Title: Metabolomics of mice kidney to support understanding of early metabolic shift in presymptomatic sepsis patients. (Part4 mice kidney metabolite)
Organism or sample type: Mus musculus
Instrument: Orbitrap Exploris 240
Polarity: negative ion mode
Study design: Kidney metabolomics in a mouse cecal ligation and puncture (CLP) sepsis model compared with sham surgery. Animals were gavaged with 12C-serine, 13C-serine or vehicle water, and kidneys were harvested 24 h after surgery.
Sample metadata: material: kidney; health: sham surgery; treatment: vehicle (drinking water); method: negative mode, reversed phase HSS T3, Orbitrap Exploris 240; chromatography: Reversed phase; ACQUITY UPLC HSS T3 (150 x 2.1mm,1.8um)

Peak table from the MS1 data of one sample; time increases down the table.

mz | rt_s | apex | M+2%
466.817 | 17 | 4.1e4 | -
252.830 | 17 | 4.1e4 | -
420.790 | 17 | 4.1e4 | -
215.926 | 17 | 4.0e4 | -
492.794 | 17 | 3.9e4 | -
562.728 | 17 | 3.9e4 | -
292.869 | 17 | 3.8e4 | -
154.947 | 17 | 1.5e5 | -
334.838 | 17 | 1.1e5 | -
274.859 | 17 | 1.0e5 | -
453.786 | 17 | 9.7e4 | 37
128.878 | 17 | 8.0e4 | -
188.941 | 17 | 6.8e4 | -
100.904 | 17 | 6.4e4 | -
100.953 | 17 | 5.4e4 | -
408.789 | 17 | 5.1e4 | -
147.939 | 17 | 4.9e4 | -
263.866 | 17 | 4.8e4 | -
326.830 | 18 | 1.8e5 | -
197.940 | 18 | 1.2e5 | -
196.941 | 18 | 1.1e5 | -
199.936 | 18 | 6.5e4 | -
262.858 | 18 | 6.3e4 | -
556.719 | 18 | 5.3e4 | -
509.798 | 18 | 5.1e4 | -
342.871 | 18 | 4.8e4 | -
203.906 | 18 | 4.6e4 | -
280.869 | 18 | 4.6e4 | -
170.871 | 19 | 1.3e5 | -
172.868 | 19 | 8.9e4 | -
142.947 | 19 | 6.1e4 | -
197.890 | 19 | 5.9e4 | -
104.929 | 19 | 5.0e4 | -
285.909 | 19 | 4.0e4 | -
461.795 | 19 | 1.4e5 | -
500.784 | 19 | 4.5e4 | -
212.882 | 20 | 5.6e4 | -
336.835 | 20 | 4.5e4 | -
172.938 | 20 | 4.3e4 | -
232.764 | 21 | 1.1e5 | -
159.869 | 22 | 1.0e5 | -
200.933 | 22 | 7.9e4 | -
180.982 | 22 | 3.8e4 | -
148.919 | 23 | 6.8e4 | -
387.794 | 23 | 3.9e4 | -
68.996 | 25 | 3.1e5 | -
231.871 | 26 | 8.0e4 | -
116.929 | 29 | 2.1e5 | -
463.794 | 33 | 1.2e5 | -
68.996 | 33 | 3.2e5 | -
315.864 | 34 | 1.0e5 | -
116.929 | 35 | 2.3e5 | -
141.913 | 40 | 4.8e4 | -
171.879 | 41 | 5.1e4 | -
187.874 | 41 | 2.3e5 | -
116.929 | 41 | 2.2e5 | -
161.850 | 41 | 2.2e5 | -
163.847 | 41 | 2.1e5 | -
219.863 | 41 | 2.0e5 | -
209.834 | 41 | 1.7e5 | -
189.871 | 41 | 1.6e5 | -
195.811 | 41 | 7.3e4 | -
119.908 | 41 | 6.0e4 | -
257.819 | 41 | 5.3e4 | -
179.842 | 41 | 4.1e4 | -
123.902 | 44 | 1.7e5 | -
123.878 | 44 | 1.2e5 | -
116.929 | 47 | 2.2e5 | -
143.884 | 47 | 1.0e5 | -
148.879 | 47 | 1.0e5 | -
242.887 | 48 | 6.3e4 | -
309.856 | 49 | 4.4e4 | -
169.907 | 50 | 7.8e4 | -
87.925 | 50 | 4.4e4 | -
223.902 | 51 | 1.4e5 | -
91.912 | 51 | 1.1e5 | -
252.916 | 51 | 8.5e4 | -
122.894 | 51 | 5.2e4 | -
151.897 | 51 | 4.4e4 | -
100.934 | 52 | 3.1e5 | -
116.929 | 52 | 2.6e5 | -
129.867 | 52 | 1.7e5 | -
238.875 | 52 | 1.6e5 | -
173.926 | 52 | 1.2e5 | -
293.885 | 52 | 1.2e5 | -
275.919 | 52 | 1.1e5 | -
265.890 | 52 | 1.1e5 | -
210.879 | 52 | 7.3e4 | -
145.881 | 52 | 7.0e4 | -
199.805 | 52 | 4.6e4 | -
101.934 | 52 | 4.0e4 | -
195.907 | 52 | 3.9e4 | -
352.853 | 53 | 9.6e4 | -
199.899 | 54 | 2.3e5 | -
133.907 | 54 | 1.3e5 | -
248.904 | 54 | 1.1e5 | -
226.900 | 54 | 7.8e4 | -
155.910 | 54 | 6.5e4 | -
117.936 | 54 | 5.9e4 | -
153.913 | 55 | 2.0e5 | -
102.934 | 55 | 8.8e4 | -
103.920 | 55 | 5.5e4 | -
237.930 | 55 | 4.9e4 | -
187.861 | 55 | 5.6e4 | -
164.836 | 55 | 5.4e4 | -
162.893 | 55 | 4.8e4 | -
160.842 | 56 | 1.4e5 | -
162.839 | 57 | 1.3e5 | -
255.822 | 57 | 5.6e4 | -
228.846 | 57 | 6.6e4 | -
197.808 | 58 | 9.1e4 | -
283.856 | 58 | 5.7e4 | -
213.873 | 59 | 1.1e5 | -
165.844 | 59 | 6.9e4 | -
240.872 | 59 | 4.9e4 | -
230.843 | 59 | 4.3e4 | -
116.929 | 59 | 2.1e5 | -
129.936 | 60 | 2.6e5 | -
220.909 | 60 | 8.6e4 | -
157.863 | 60 | 5.9e4 | -
119.907 | 60 | 5.3e4 | -
342.825 | 60 | 4.6e4 | -
163.941 | 61 | 3.2e5 | -
386.939 | 61 | 2.2e5 | 36
179.936 | 61 | 2.2e5 | -
233.931 | 61 | 1.7e5 | -
294.880 | 61 | 1.5e5 | 41
275.906 | 61 | 1.4e5 | -
516.897 | 61 | 1.4e5 | 49
434.867 | 61 | 1.2e5 | -
340.946 | 61 | 1.1e5 | 29
303.913 | 61 | 1.1e5 | -
173.926 | 61 | 9.5e4 | -
102.934 | 61 | 7.6e4 | -
262.930 | 61 | 7.6e4 | 52
317.886 | 61 | 5.9e4 | -
500.920 | 61 | 5.8e4 | -
307.907 | 61 | 5.6e4 | -
138.907 | 61 | 5.1e4 | -
312.917 | 61 | 4.6e4 | -
308.906 | 61 | 4.6e4 | -
389.886 | 61 | 4.6e4 | -
131.984 | 62 | 3.2e5 | -
304.871 | 62 | 2.9e5 | 50
302.874 | 62 | 2.5e5 | -
418.892 | 62 | 1.7e5 | 28
289.949 | 62 | 1.6e5 | -
320.886 | 62 | 1.5e5 | -
312.903 | 62 | 1.4e5 | -
178.949 | 62 | 1.2e5 | -
532.875 | 62 | 1.1e5 | 32
102.989 | 62 | 8.4e4 | -
276.876 | 62 | 8.0e4 | -
316.899 | 62 | 7.5e4 | -
154.933 | 62 | 7.5e4 | -
548.849 | 62 | 7.5e4 | 41
110.943 | 62 | 7.1e4 | -
325.880 | 62 | 7.0e4 | -
244.964 | 62 | 6.9e4 | -
144.904 | 62 | 6.2e4 | -
327.877 | 62 | 6.1e4 | -
278.874 | 62 | 5.5e4 | -
161.926 | 62 | 5.1e4 | -
260.919 | 62 | 5.0e4 | -
276.954 | 62 | 4.5e4 | -
100.914 | 62 | 4.5e4 | -
188.894 | 62 | 4.4e4 | -
297.878 | 62 | 4.2e4 | -
156.930 | 62 | 4.1e4 | -
276.914 | 62 | 4.0e4 | -
502.919 | 62 | 3.9e4 | -
136.872 | 62 | 1.9e5 | -
134.875 | 62 | 1.5e5 | -
180.862 | 62 | 8.7e4 | -
178.865 | 62 | 6.0e4 | -
138.869 | 62 | 5.5e4 | -
182.860 | 62 | 4.8e4 | -
170.833 | 63 | 2.8e5 | -
168.836 | 63 | 1.6e5 | -
172.830 | 63 | 1.5e5 | -
174.828 | 63 | 6.5e4 | -
205.936 | 63 | 6.4e4 | -
161.093 | 64 | 1.6e5 | -
226.966 | 64 | 1.8e5 | -
192.929 | 64 | 5.9e4 | -
258.916 | 65 | 1.3e5 | -
196.895 | 65 | 6.7e4 | -
300.890 | 66 | 2.4e5 | -
176.936 | 66 | 2.3e5 | -
194.946 | 66 | 1.3e5 | -
98.974 | 66 | 1.1e5 | -
198.945 | 66 | 7.4e4 | -
258.038 | 66 | 9.9e4 | -
132.946 | 67 | 3.2e5 | -
120.013 | 67 | 2.3e5 | -
136.910 | 67 | 7.7e4 | -
199.937 | 68 | 2.5e5 | -
203.087 | 68 | 1.7e5 | -
201.071 | 68 | 1.4e5 | -
203.074 | 68 | 1.1e5 | -
216.135 | 68 | 1.0e5 | -
127.870 | 68 | 2.8e5 | -
257.982 | 68 | 2.5e5 | -
79.957 | 68 | 2.3e5 | -
241.012 | 68 | 1.0e5 | -
296.021 | 68 | 8.8e4 | -
138.860 | 68 | 8.3e4 | -
178.815 | 69 | 3.1e5 | -
72.993 | 69 | 2.1e5 | -
165.844 | 69 | 1.6e5 | -
115.004 | 69 | 1.5e5 | -
217.866 | 69 | 1.2e5 | -
180.813 | 69 | 1.2e5 | -
177.845 | 69 | 5.4e4 | -
133.014 | 70 | 3.2e5 | -
168.981 | 70 | 2.8e5 | -
101.024 | 70 | 2.7e5 | -
191.067 | 70 | 2.1e5 | -
229.012 | 70 | 2.0e5 | -
157.014 | 70 | 1.7e5 | -
215.869 | 70 | 1.6e5 | -
163.025 | 70 | 1.6e5 | -
269.938 | 70 | 1.2e5 | -
85.030 | 70 | 9.6e4 | -
241.094 | 70 | 2.3e5 | -
221.903 | 70 | 2.2e5 | -
177.913 | 70 | 2.0e5 | -
205.035 | 70 | 1.7e5 | -
218.078 | 70 | 1.6e5 | -
274.974 | 70 | 1.5e5 | -
214.049 | 70 | 1.4e5 | -
203.937 | 70 | 7.5e4 | -
135.902 | 70 | 6.8e4 | -
97.947 | 70 | 4.2e4 | -
170.833 | 71 | 2.7e5 | -
217.120 | 71 | 2.3e5 | -
289.974 | 71 | 2.0e5 | -
172.830 | 71 | 1.9e5 | -
201.052 | 71 | 1.6e5 | -
233.971 | 71 | 1.2e5 | -
161.057 | 71 | 1.0e5 | -
99.009 | 71 | 7.6e4 | -
174.829 | 71 | 7.5e4 | -
362.875 | 71 | 7.2e4 | -
304.869 | 71 | 6.5e4 | -
348.859 | 71 | 5.5e4 | -
159.947 | 71 | 5.2e4 | -
145.950 | 71 | 4.4e4 | -
228.969 | 71 | 4.1e4 | -
146.961 | 71 | 3.9e4 | -
129.019 | 72 | 2.4e5 | -
159.030 | 72 | 2.0e5 | -
307.115 | 72 | 1.8e5 | -
248.922 | 72 | 1.2e5 | -
274.141 | 72 | 9.3e4 | -
299.919 | 72 | 7.9e4 | -
236.078 | 72 | 4.2e4 | -
277.974 | 72 | 4.2e4 | -
266.088 | 72 | 4.0e4 | -
258.979 | 72 | 2.8e5 | -
119.054 | 72 | 1.3e5 | -
189.052 | 73 | 2.6e5 | -
322.095 | 73 | 2.2e5 | -
202.084 | 73 | 2.2e5 | -
293.050 | 73 | 1.7e5 | -
235.942 | 73 | 1.6e5 | -
156.078 | 73 | 1.5e5 | -
253.057 | 73 | 1.1e5 | -
171.041 | 73 | 9.3e4 | -
91.004 | 73 | 8.8e4 | -
242.052 | 73 | 6.1e4 | -
237.939 | 73 | 4.0e4 | -
388.121 | 73 | 3.9e4 | -
295.065 | 74 | 2.9e5 | -
286.974 | 74 | 2.9e5 | -
315.081 | 74 | 2.9e5 | -
302.101 | 74 | 1.6e5 | -
366.109 | 74 | 1.3e5 | -
147.030 | 74 | 1.0e5 | -
168.028 | 74 | 7.7e4 | -
246.073 | 74 | 7.3e4 | -
200.973 | 74 | 6.7e4 | -
201.981 | 74 | 5.4e4 | -
247.971 | 74 | 5.3e4 | -
308.117 | 74 | 5.0e4 | -
229.999 | 74 | 4.7e4 | -
214.034 | 74 | 4.3e4 | -
207.068 | 74 | 2.6e5 | -
300.040 | 74 | 2.4e5 | -
346.010 | 74 | 2.1e5 | -
253.050 | 74 | 1.6e5 | -
379.121 | 74 | 1.1e5 | -
279.090 | 74 | 9.9e4 | -
335.075 | 74 | 7.1e4 | -
176.056 | 74 | 6.7e4 | -
147.043 | 74 | 6.5e4 | -
349.019 | 74 | 6.5e4 | -
183.971 | 74 | 6.2e4 | -
259.105 | 74 | 4.4e4 | -
118.993 | 75 | 1.8e5 | -
75.009 | 75 | 1.7e5 | -
216.036 | 75 | 1.6e5 | -
288.120 | 75 | 1.0e5 | -
328.125 | 75 | 9.7e4 | -
244.963 | 75 | 6.4e4 | -
247.058 | 75 | 4.2e4 | -
333.178 | 76 | 2.4e5 | -
116.929 | 76 | 2.4e5 | -
140.984 | 76 | 8.7e4 | -
95.935 | 76 | 8.5e4 | -
260.137 | 76 | 8.1e4 | -
239.077 | 76 | 6.1e4 | -
71.014 | 76 | 3.0e5 | -
300.130 | 76 | 2.5e5 | -
163.061 | 76 | 1.3e5 | -
339.110 | 76 | 1.2e5 | -
143.035 | 76 | 1.1e5 | -
115.040 | 76 | 5.7e4 | -
90.028 | 76 | 4.6e4 | -
300.076 | 76 | 4.2e4 | -
161.046 | 77 | 1.6e5 | -
308.099 | 77 | 1.2e5 | -
279.005 | 77 | 9.2e4 | -
260.089 | 77 | 7.9e4 | -
162.077 | 78 | 1.4e5 | -
230.126 | 78 | 3.9e4 | -
164.039 | 78 | 3.1e5 | -
242.115 | 78 | 1.3e5 | -
270.989 | 78 | 1.3e5 | -
124.007 | 79 | 3.1e5 | -
217.048 | 79 | 2.7e5 | -
131.035 | 79 | 2.4e5 | -
220.083 | 79 | 2.2e5 | -
209.067 | 79 | 2.1e5 | -
87.009 | 79 | 2.0e5 | -
217.030 | 79 | 1.5e5 | -
244.141 | 79 | 1.5e5 | -
116.047 | 79 | 1.4e5 | -
266.088 | 79 | 1.1e5 | -
115.004 | 79 | 8.7e4 | -
187.038 | 79 | 7.0e4 | -
117.019 | 79 | 6.6e4 | -
180.974 | 79 | 5.6e4 | -
136.863 | 80 | 3.0e5 | -
367.101 | 80 | 2.7e5 | -
216.994 | 80 | 2.1e5 | -
425.107 | 80 | 2.1e5 | -
159.869 | 80 | 1.2e5 | -
288.120 | 80 | 8.6e4 | -
233.929 | 80 | 2.7e5 | -
189.940 | 80 | 2.2e5 | -
186.934 | 80 | 2.1e5 | -
335.076 | 80 | 2.1e5 | -
175.942 | 80 | 1.9e5 | -
141.936 | 80 | 1.6e5 | -
142.944 | 80 | 1.5e5 | -
85.947 | 80 | 7.0e4 | -
203.074 | 80 | 4.9e4 | -
138.860 | 80 | 4.5e4 | -
609.992 | 81 | 2.9e5 | -
116.929 | 81 | 2.4e5 | -
267.945 | 81 | 1.9e5 | -
393.033 | 81 | 1.9e5 | -
283.939 | 81 | 1.8e5 | -
216.099 | 81 | 1.6e5 | -
282.921 | 81 | 1.5e5 | -
361.011 | 81 | 1.1e5 | -
201.071 | 81 | 1.1e5 | -
203.087 | 81 | 9.3e4 | -
286.947 | 81 | 6.9e4 | -
158.931 | 81 | 5.7e4 | -
103.040 | 81 | 4.3e4 | -
224.804 | 81 | 4.0e4 | -
423.963 | 82 | 2.7e5 | -
162.982 | 82 | 1.7e5 | -
424.970 | 82 | 1.6e5 | -
581.039 | 82 | 1.6e5 | -
284.918 | 82 | 1.1e5 | -
154.947 | 82 | 7.2e4 | -
395.009 | 82 | 5.1e4 | -
144.952 | 82 | 4.0e4 | -
191.020 | 82 | 3.2e5 | -
459.940 | 82 | 2.8e5 | 30
345.864 | 82 | 2.3e5 | -
347.861 | 82 | 2.3e5 | -
110.976 | 82 | 2.0e5 | -
377.049 | 82 | 1.7e5 | -
301.163 | 82 | 1.3e5 | -
349.857 | 82 | 7.5e4 | -
254.986 | 82 | 6.4e4 | -
307.892 | 82 | 5.8e4 | -
527.139 | 82 | 4.0e4 | -
274.919 | 83 | 2.9e5 | -
300.040 | 83 | 1.6e5 | -
310.896 | 83 | 1.5e5 | -
157.037 | 83 | 1.4e5 | -
283.078 | 83 | 1.2e5 | -
312.893 | 83 | 1.1e5 | -
113.989 | 83 | 8.5e4 | -
276.916 | 83 | 8.3e4 | -
